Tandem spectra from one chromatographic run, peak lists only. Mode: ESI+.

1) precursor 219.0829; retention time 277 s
|m/z|Relative intensity|
|---:|---:|
|219.083|999|
|159.050|229|
|177.061|93|
|202.056|16|
|203.142|15|
|136.940|11|
|141.000|7|

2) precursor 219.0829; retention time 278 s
|m/z|Relative intensity|
|---:|---:|
|159.049|999|
|201.090|874|
|145.133|638|
|137.065|207|
|175.129|147|
|178.114|115|
|202.232|75|
|203.228|71|
|177.188|67|
|163.193|66|
|155.154|63|
|173.178|38|
|125.073|35|
|121.094|31|
|186.050|29|
|107.995|29|
|146.114|27|
|183.166|26|

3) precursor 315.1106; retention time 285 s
|m/z|Relative intensity|
|---:|---:|
|297.273|999|
|257.081|429|
|283.182|383|
|255.176|323|
|187.149|300|
|241.208|284|
|269.203|250|
|151.083|229|
|117.071|184|
|298.305|171|
|185.177|158|
|227.216|155|
|232.985|135|
|239.264|126|
|271.182|125|
|258.197|119|
|212.269|107|
|273.124|106|

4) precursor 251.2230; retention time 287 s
|m/z|Relative intensity|
|---:|---:|
|233.113|999|
|175.001|637|
|167.206|453|
|191.045|155|
|117.122|154|
|193.130|146|
|209.128|146|
|98.126|130|
|205.233|109|
|215.247|102|
|234.082|79|
|195.137|61|
|194.233|54|
|123.142|53|
|135.106|50|
|207.099|47|
|177.177|43|
|133.039|40|

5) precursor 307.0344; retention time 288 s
|m/z|Relative intensity|
|---:|---:|
|180.956|999|
|289.202|414|
|126.986|265|
|275.211|108|
|290.222|83|
|244.020|81|
|151.040|62|
|261.176|61|
|209.126|60|
|279.301|59|
|219.213|50|
|221.981|50|
|288.232|48|
|277.153|44|
|195.109|37|
|271.229|36|
|248.242|36|
|265.896|34|

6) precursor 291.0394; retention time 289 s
|m/z|Relative intensity|
|---:|---:|
|181.033|999|
|259.030|859|
|213.075|594|
|273.159|375|
|111.051|124|
|274.091|78|
|165.012|55|
|231.070|44|
|205.961|40|
|151.139|35|
|263.179|27|
|228.997|24|
|193.203|24|
|149.080|24|
|112.143|23|
|245.179|23|
|233.222|22|
|160.897|21|

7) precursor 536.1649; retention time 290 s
|m/z|Relative intensity|
|---:|---:|
|299.061|999|
|281.051|789|
|149.045|647|
|415.036|510|
|344.976|237|
|359.028|184|
|167.055|151|
|221.084|139|
|341.018|108|
|223.064|107|
|326.964|65|
|239.095|53|
|147.066|41|
|368.044|37|
|225.041|29|
|219.084|25|

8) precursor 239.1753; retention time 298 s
|m/z|Relative intensity|
|---:|---:|
|221.082|999|
|133.050|308|
|192.938|151|
|177.156|139|
|203.138|119|
|157.111|114|
|181.003|99|
|151.174|89|
|222.164|75|
|155.198|74|
|197.179|67|
|211.118|66|
|182.103|52|
|196.017|47|
|195.067|47|
|167.003|46|
|182.928|28|
|89.107|24|

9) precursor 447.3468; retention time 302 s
|m/z|Relative intensity|
|---:|---:|
|289.137|999|
|141.052|610|
|431.172|529|
|307.210|327|
|387.186|326|
|402.989|307|
|351.049|254|
|429.181|229|
|251.012|190|
|430.132|172|
|438.425|151|
|235.017|126|
|389.217|105|
|148.995|94|
|391.130|88|
|420.169|77|
|362.177|77|
|219.071|76|

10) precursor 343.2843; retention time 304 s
|m/z|Relative intensity|
|---:|---:|
|240.232|999|
|243.099|250|
|259.778|205|
|311.081|203|
|146.926|199|
|149.037|192|
|197.100|185|
|271.892|170|
|191.078|169|
|201.847|166|
|155.105|165|
|162.032|162|
|211.065|141|
|202.225|140|
|161.199|139|
|209.985|135|
|115.060|133|
|219.082|133|

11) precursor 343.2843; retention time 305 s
|m/z|Relative intensity|
|---:|---:|
|243.137|999|
|325.226|837|
|240.207|627|
|231.178|617|
|196.980|595|
|326.249|474|
|311.125|453|
|254.879|407|
|287.071|336|
|299.149|332|
|189.105|318|
|269.069|284|
|119.033|240|
|187.101|238|
|219.052|228|
|238.960|181|
|260.930|162|
|145.170|147|

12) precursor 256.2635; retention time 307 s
|m/z|Relative intensity|
|---:|---:|
|224.152|999|
|159.036|951|
|238.215|600|
|239.146|489|
|196.160|175|
|228.140|109|
|221.243|103|
|210.219|101|
|161.010|81|
|212.103|75|
|196.988|73|
|182.121|72|
|180.102|71|
|177.001|65|
|138.091|59|
|178.955|55|
|195.000|50|
|214.133|50|

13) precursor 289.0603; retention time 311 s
|m/z|Relative intensity|
|---:|---:|
|257.002|999|
|178.959|198|
|193.039|128|
|211.114|50|
|271.110|46|
|259.054|27|
|106.132|26|
|229.038|25|
|191.140|22|
|207.031|22|

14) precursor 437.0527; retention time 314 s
|m/z|Relative intensity|
|---:|---:|
|98.984|999|
|219.082|768|
|117.010|381|
|161.036|374|
|179.047|309|
|273.028|258|
|128.953|254|
|259.013|240|
|210.950|151|
|149.036|125|
|212.946|110|
|165.031|77|
|160.901|53|
|437.053|51|
|311.043|49|
|147.020|47|
|144.927|39|
|175.118|37|

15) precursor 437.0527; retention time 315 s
|m/z|Relative intensity|
|---:|---:|
|405.026|999|
|324.873|699|
|322.990|493|
|273.044|445|
|420.137|245|
|219.059|172|
|375.105|165|
|259.010|151|
|341.077|133|
|339.009|76|
|179.020|64|
|326.932|63|
|355.139|62|
|419.269|61|
|311.086|60|
|263.179|51|
|376.233|48|
|352.198|46|

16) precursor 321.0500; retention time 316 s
|m/z|Relative intensity|
|---:|---:|
|194.969|999|
|288.950|351|
|303.175|146|
|211.045|86|
|290.937|77|
|208.944|64|
|238.939|54|
|233.100|45|
|277.106|43|
|202.966|35|
|261.126|35|
|165.055|35|
|141.042|34|
|275.154|29|
|243.123|22|
|191.014|21|

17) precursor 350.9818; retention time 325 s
|m/z|Relative intensity|
|---:|---:|
|350.981|999|
|163.052|262|
|242.984|180|
|272.994|100|
|186.995|74|
|320.971|58|
|224.973|55|
|104.992|42|
|228.968|36|
|226.989|23|
|291.005|23|
|252.966|21|
|179.046|21|
|190.953|19|
|254.984|17|
|238.989|16|
|160.901|14|
|158.926|13|

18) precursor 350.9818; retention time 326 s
|m/z|Relative intensity|
|---:|---:|
|268.990|999|
|333.140|561|
|320.976|374|
|307.071|178|
|273.010|175|
|254.988|156|
|219.110|149|
|332.223|109|
|163.080|88|
|187.026|87|
|222.251|63|
|277.269|58|
|247.014|55|
|315.295|52|
|179.146|49|
|232.121|49|
|259.248|47|
|275.092|44|

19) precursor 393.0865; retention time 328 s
|m/z|Relative intensity|
|---:|---:|
|337.023|999|
|393.086|894|
|219.082|160|
|163.015|34|
|239.048|30|
|175.015|24|
|151.015|23|
|175.119|23|

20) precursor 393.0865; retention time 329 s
|m/z|Relative intensity|
|---:|---:|
|337.009|999|
|219.030|248|
|375.018|36|
|175.143|35|
|349.189|31|
|333.105|22|

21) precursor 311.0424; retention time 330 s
|m/z|Relative intensity|
|---:|---:|
|293.158|999|
|161.056|317|
|279.181|296|
|164.914|212|
|205.081|178|
|179.047|156|
|233.083|141|
|225.133|114|
|265.208|109|
|240.161|102|
|251.153|101|
|187.121|93|
|283.179|91|
|269.129|86|
|253.135|82|
|122.935|72|
|196.965|68|
|281.085|66|

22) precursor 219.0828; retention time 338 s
|m/z|Relative intensity|
|---:|---:|
|219.082|999|
|159.050|258|
|177.061|124|
|141.000|77|
|105.034|40|
|173.096|26|
|202.056|20|
|201.090|13|
|203.143|8|
|95.049|8|
|175.111|7|
|105.045|6|
|201.127|6|

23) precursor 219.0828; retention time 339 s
|m/z|Relative intensity|
|---:|---:|
|159.023|999|
|201.022|860|
|175.116|421|
|163.093|374|
|145.084|227|
|187.083|205|
|202.129|147|
|173.052|144|
|183.210|102|
|203.152|85|
|123.082|76|
|149.109|75|
|121.134|73|
|177.087|60|
|136.944|40|
|177.983|34|
|160.944|32|
|130.970|31|

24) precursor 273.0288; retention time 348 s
|m/z|Relative intensity|
|---:|---:|
|161.077|999|
|255.159|615|
|213.015|261|
|147.002|242|
|242.953|191|
|188.976|188|
|191.081|117|
|232.094|104|
|179.085|98|
|227.068|97|
|229.074|91|
|159.116|89|
|215.030|88|
|166.019|79|
|217.161|78|
|112.977|65|
|206.901|62|
|241.104|57|

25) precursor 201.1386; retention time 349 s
|m/z|Relative intensity|
|---:|---:|
|182.997|999|
|159.893|233|
|173.148|188|
|155.164|138|
|159.182|94|
|157.164|91|
|147.032|81|
|169.163|79|
|114.137|70|
|103.036|63|
|145.121|56|
|115.022|34|

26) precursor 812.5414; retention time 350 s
|m/z|Relative intensity|
|---:|---:|
|207.957|999|
|725.634|832|
|627.694|821|
|605.662|779|
|714.640|777|
|454.440|136|
|794.648|116|
|737.172|87|
|795.795|87|
|683.648|81|
|726.471|78|
|632.170|70|
|594.171|67|
|727.195|61|
|698.484|55|
|528.429|51|
|681.555|50|
|432.457|48|

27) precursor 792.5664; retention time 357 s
|m/z|Relative intensity|
|---:|---:|
|607.648|999|
|774.774|998|
|694.608|644|
|606.779|399|
|705.739|389|
|764.287|304|
|754.144|295|
|605.560|263|
|775.660|246|
|596.190|238|
|732.310|232|
|655.666|217|
|783.839|206|
|528.175|203|
|658.767|192|
|749.478|188|
|645.166|186|
|670.285|180|

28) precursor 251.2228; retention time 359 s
|m/z|Relative intensity|
|---:|---:|
|181.109|999|
|175.041|882|
|233.144|794|
|167.116|217|
|205.174|196|
|117.069|157|
|215.224|133|
|191.197|128|
|207.126|107|
|123.143|96|
|98.097|81|
|193.200|78|
|187.213|56|
|168.167|53|
|234.089|53|
|209.158|47|
|177.134|39|
|121.131|37|

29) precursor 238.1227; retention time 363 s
|m/z|Relative intensity|
|---:|---:|
|220.217|999|
|196.028|832|
|195.107|568|
|221.168|543|
|193.914|337|
|176.995|249|
|178.226|231|
|149.094|105|
|156.139|104|
|182.116|103|
|202.077|90|
|210.173|78|
|197.043|75|
|124.121|69|
|193.103|62|
|167.174|62|
|163.137|56|
|125.943|55|

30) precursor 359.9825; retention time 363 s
|m/z|Relative intensity|
|---:|---:|
|238.989|999|
|318.955|729|
|336.966|332|
|306.956|272|
|214.006|253|
|240.968|249|
|191.077|174|
|191.040|87|
|254.984|85|
|257.000|69|
|226.953|63|
|177.067|54|
|224.973|53|
|359.981|49|
|252.968|46|
|288.945|44|
|300.945|41|
|316.951|33|

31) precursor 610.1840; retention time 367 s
|m/z|Relative intensity|
|---:|---:|
|355.070|999|
|221.084|297|
|285.010|276|
|299.062|182|
|149.045|179|
|281.051|158|
|239.095|130|
|400.984|107|
|415.037|98|
|418.994|83|
|344.976|58|
|167.055|44|
|266.999|30|
|225.042|29|

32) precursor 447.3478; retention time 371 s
|m/z|Relative intensity|
|---:|---:|
|289.173|999|
|141.079|873|
|429.285|591|
|307.140|517|
|431.122|466|
|387.172|437|
|125.088|333|
|219.088|279|
|430.210|259|
|403.161|134|
|389.217|127|
|409.266|123|
|343.394|117|
|411.201|112|
|148.995|107|
|335.140|93|
|415.299|92|
|346.272|76|

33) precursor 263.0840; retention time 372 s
|m/z|Relative intensity|
|---:|---:|
|245.167|999|
|185.059|229|
|246.061|137|
|202.985|118|
|221.198|110|
|217.198|92|
|227.242|79|
|153.137|76|
|231.175|67|
|207.187|65|
|205.235|60|
|177.184|60|
|161.150|54|
|235.272|42|
|131.093|42|
|109.143|41|
|121.103|35|
|147.084|28|

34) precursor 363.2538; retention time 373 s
|m/z|Relative intensity|
|---:|---:|
|247.022|999|
|99.069|274|
|345.132|263|
|265.157|214|
|149.059|202|
|346.052|178|
|275.119|127|
|321.882|96|
|319.155|63|
|349.953|50|
|320.737|46|
|276.093|41|
|303.161|38|
|236.095|34|
|304.923|30|
|327.196|26|
|280.928|26|
|331.062|26|

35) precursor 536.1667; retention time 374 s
|m/z|Relative intensity|
|---:|---:|
|299.061|999|
|281.051|786|
|149.045|642|
|415.036|491|
|344.977|218|
|359.028|176|
|221.084|124|
|167.055|124|
|223.064|113|
|341.018|100|
|184.073|52|
|326.966|44|
|239.095|41|
|225.043|36|
|147.065|32|
|283.035|28|
|503.111|27|
|355.069|23|

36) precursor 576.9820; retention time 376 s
|m/z|Relative intensity|
|---:|---:|
|320.998|999|
|240.960|354|
|559.266|165|
|558.182|118|
|431.112|103|
|430.090|88|
|348.946|81|
|290.970|80|
|403.222|77|
|409.169|75|
|560.171|73|
|320.013|66|
|265.251|61|
|517.095|60|
|518.965|59|
|533.235|57|
|545.740|47|
|568.935|47|

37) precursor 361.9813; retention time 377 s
|m/z|Relative intensity|
|---:|---:|
|320.906|999|
|348.826|441|
|240.913|96|
|338.906|78|
|290.894|73|
|343.424|62|
|344.179|52|
|345.169|33|
|226.186|29|
|215.847|21|

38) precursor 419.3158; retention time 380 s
|m/z|Relative intensity|
|---:|---:|
|275.073|999|
|127.058|492|
|293.169|341|
|401.263|186|
|299.361|149|
|360.093|113|
|402.316|99|
|361.316|97|
|85.108|89|
|219.212|82|
|375.154|82|
|149.062|80|
|359.184|68|
|315.302|65|
|384.367|63|
|169.150|52|
|383.253|49|
|337.055|36|

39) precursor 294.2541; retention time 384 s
|m/z|Relative intensity|
|---:|---:|
|224.138|999|
|277.224|234|
|276.197|188|
|236.166|87|
|234.029|76|
|142.101|72|
|212.141|68|
|195.206|62|
|154.115|55|
|249.835|51|
|262.175|42|
|235.015|41|
|248.162|25|
|210.090|24|
|258.159|24|
|267.078|23|
|225.232|22|

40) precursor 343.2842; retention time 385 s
|m/z|Relative intensity|
|---:|---:|
|240.232|999|
|143.011|473|
|243.099|435|
|328.094|294|
|98.984|286|
|105.033|275|
|283.160|229|
|343.288|220|
|325.181|220|
|302.044|171|
|124.110|151|
|198.188|149|
|287.067|145|
|146.004|140|
|117.863|123|

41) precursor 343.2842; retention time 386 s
|m/z|Relative intensity|
|---:|---:|
|243.066|999|
|325.156|340|
|231.154|150|
|299.205|135|
|197.055|104|
|326.202|73|
|223.064|65|
|283.121|64|
|297.102|61|
|249.199|52|
|119.070|50|
|313.053|49|
|311.221|38|
|225.176|38|
|143.053|37|
|198.999|34|
|254.274|33|
|211.093|30|

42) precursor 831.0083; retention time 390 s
|m/z|Relative intensity|
|---:|---:|
|645.691|999|
|743.575|704|
|812.571|388|
|813.446|359|
|741.108|358|
|809.559|228|
|729.782|224|
|550.285|215|
|662.559|196|
|563.477|173|
|765.642|171|
|798.370|163|
|225.933|156|
|714.369|151|
|787.644|149|
|481.324|149|
|755.393|140|
|746.163|137|

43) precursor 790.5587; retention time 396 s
|m/z|Relative intensity|
|---:|---:|
|605.596|999|
|772.572|119|
|542.432|81|
|606.218|67|
|615.196|52|
|781.447|48|
|644.607|44|
|746.250|43|
|714.193|35|
|740.371|35|
|785.823|35|
|612.242|34|
|594.445|33|
|705.344|30|
|704.240|29|
|761.121|28|
|728.805|27|
|253.297|26|

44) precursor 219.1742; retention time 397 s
|m/z|Relative intensity|
|---:|---:|
|159.060|999|
|201.074|784|
|145.176|513|
|163.194|412|
|203.118|347|
|175.174|229|
|177.956|118|
|187.088|102|
|85.113|78|
|158.040|78|
|135.041|74|
|186.227|63|
|159.959|53|
|149.148|49|
|191.173|49|
|109.074|46|

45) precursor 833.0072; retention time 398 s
|m/z|Relative intensity|
|---:|---:|
|745.680|999|
|746.517|378|
|789.601|102|
|647.545|101|
|747.894|100|
|735.627|97|
|719.014|91|
|592.056|87|
|824.212|76|
|814.463|73|
|648.313|65|
|460.934|61|
|773.482|57|
|636.456|55|
|659.312|53|
|673.708|52|
|813.644|46|
|401.199|45|

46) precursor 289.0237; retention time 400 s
|m/z|Relative intensity|
|---:|---:|
|271.223|999|
|270.183|871|
|172.186|752|
|106.104|466|
|176.977|273|
|171.191|273|
|227.203|272|
|257.106|254|
|228.281|238|
|253.229|237|
|159.057|236|
|169.139|194|
|173.225|156|
|269.276|139|
|272.124|138|
|191.081|112|
|245.176|110|
|88.079|105|

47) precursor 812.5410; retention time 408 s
|m/z|Relative intensity|
|---:|---:|
|207.915|999|
|725.621|971|
|605.649|821|
|627.608|724|
|714.594|458|
|812.548|234|
|794.427|106|
|666.047|89|
|604.919|72|
|791.077|65|
|645.720|64|
|752.411|64|
|454.219|62|
|481.123|56|
|726.411|55|
|780.038|47|
|795.344|45|
|523.253|38|

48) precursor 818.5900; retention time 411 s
|m/z|Relative intensity|
|---:|---:|
|633.671|999|
|800.753|343|
|731.720|167|
|760.252|104|
|471.279|100|
|689.291|98|
|801.782|91|
|799.955|90|
|632.795|85|
|774.258|77|
|730.198|67|
|686.203|67|
|654.504|67|
|757.873|64|
|627.473|62|
|619.748|57|
|720.626|56|
|592.234|56|

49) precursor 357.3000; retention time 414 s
|m/z|Relative intensity|
|---:|---:|
|245.126|999|
|115.025|255|
|339.176|186|
|227.086|166|
|133.067|131|
|340.150|100|
|313.105|69|
|325.383|56|
|297.053|48|
|315.211|47|
|283.245|46|
|269.061|26|
|217.125|26|
|322.099|23|
|321.068|23|
|298.011|22|

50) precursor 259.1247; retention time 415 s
|m/z|Relative intensity|
|---:|---:|
|227.104|999|
|241.105|942|
|160.987|585|
|202.979|430|
|105.106|404|
|242.152|307|
|104.132|199|
|199.193|182|
|217.012|156|
|147.149|122|
|231.165|106|
|189.090|96|
|163.135|89|
|175.133|85|
|172.032|85|
|226.070|75|
|198.102|74|
|243.049|74|

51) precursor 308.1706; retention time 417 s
|m/z|Relative intensity|
|---:|---:|
|290.253|999|
|266.797|213|
|291.094|201|
|220.141|158|
|276.233|125|
|264.075|120|
|164.038|113|
|245.998|111|
|161.933|109|
|238.204|83|
|272.269|79|
|247.054|67|
|221.170|65|
|137.140|61|
|249.195|60|
|154.190|58|
|207.080|52|
|280.121|48|

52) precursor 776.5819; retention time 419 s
|m/z|Relative intensity|
|---:|---:|
|591.690|999|
|688.624|201|
|742.073|188|
|759.383|170|
|602.335|144|
|738.084|140|
|519.125|137|
|621.202|123|
|279.286|117|
|629.387|105|
|697.480|89|
|758.263|86|
|704.388|81|
|689.307|80|
|352.222|79|
|339.362|79|
|618.399|77|
|550.035|75|

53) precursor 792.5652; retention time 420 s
|m/z|Relative intensity|
|---:|---:|
|774.492|999|
|705.518|912|
|607.564|742|
|775.646|579|
|707.330|465|
|694.632|424|
|732.397|367|
|748.308|342|
|506.427|330|
|608.365|330|
|618.253|283|
|660.303|273|
|583.192|241|
|761.209|241|
|645.388|232|
|463.859|227|
|689.326|223|
|651.514|218|

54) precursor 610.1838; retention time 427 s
|m/z|Relative intensity|
|---:|---:|
|285.009|999|
|355.070|959|
|221.084|586|
|149.045|543|
|299.061|459|
|281.051|292|
|239.095|289|
|400.985|232|
|344.975|181|
|418.995|168|
|167.054|103|
|267.000|100|
|415.037|65|
|225.041|64|
|377.275|29|
|601.146|26|
|450.372|26|
|433.298|25|

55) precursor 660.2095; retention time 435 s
|m/z|Relative intensity|
|---:|---:|
|369.182|999|
|313.120|704|
|181.026|372|
|257.057|135|
|587.119|72|
|227.046|61|
|275.007|56|
|283.108|50|
|95.085|34|
|109.101|30|
|531.061|29|
|121.101|20|

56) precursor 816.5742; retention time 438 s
|m/z|Relative intensity|
|---:|---:|
|631.594|999|
|642.174|359|
|798.418|333|
|794.751|227|
|647.795|211|
|760.479|192|
|659.065|191|
|679.520|166|
|756.169|164|
|551.617|157|
|643.448|141|
|781.587|138|
|718.740|130|
|629.693|128|
|688.924|128|
|703.183|125|
|731.309|120|
|757.803|120|

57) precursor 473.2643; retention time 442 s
|m/z|Relative intensity|
|---:|---:|
|455.132|999|
|413.067|397|
|415.182|388|
|456.273|340|
|429.039|311|
|441.241|299|
|464.936|248|
|399.222|246|
|388.103|233|
|219.042|218|
|410.211|206|
|327.043|192|
|417.233|150|
|430.101|129|
|372.185|125|
|326.072|111|
|431.157|107|
|309.180|98|

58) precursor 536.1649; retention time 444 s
|m/z|Relative intensity|
|---:|---:|
|299.061|999|
|281.050|739|
|149.045|682|
|344.976|322|
|415.036|200|
|167.055|153|
|221.084|126|
|359.028|122|
|184.073|100|
|223.063|92|
|341.019|82|
|225.042|77|
|326.965|70|
|239.094|53|
|355.068|27|
|104.107|20|

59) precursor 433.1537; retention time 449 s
|m/z|Relative intensity|
|---:|---:|
|320.939|999|
|322.914|551|
|377.094|505|
|279.048|174|
|210.978|88|
|318.976|85|
|208.887|77|
|244.950|73|
|335.175|69|
|215.201|65|
|223.073|64|
|321.953|25|
|415.327|22|

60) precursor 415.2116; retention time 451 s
|m/z|Relative intensity|
|---:|---:|
|119.023|999|
|295.098|309|
|397.236|117|
|277.067|115|
|126.977|70|
|133.048|58|
|279.116|58|
|219.085|56|
|247.115|40|
|299.241|26|
|117.039|25|
|91.094|20|
|151.049|20|

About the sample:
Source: Homo sapiens
Acquired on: LTQ Orbitrap Velos
Sample: method: lipidomics LC-MS/MS, positive mode, C18 column, LTQ Orbitrap Velos; treatment: mock infection; extract: MPLEx chloroform/methanol, organic phase (lipids); strain: Calu-3; time: 36 h; material: cultured lung cells, lipid extract
Study: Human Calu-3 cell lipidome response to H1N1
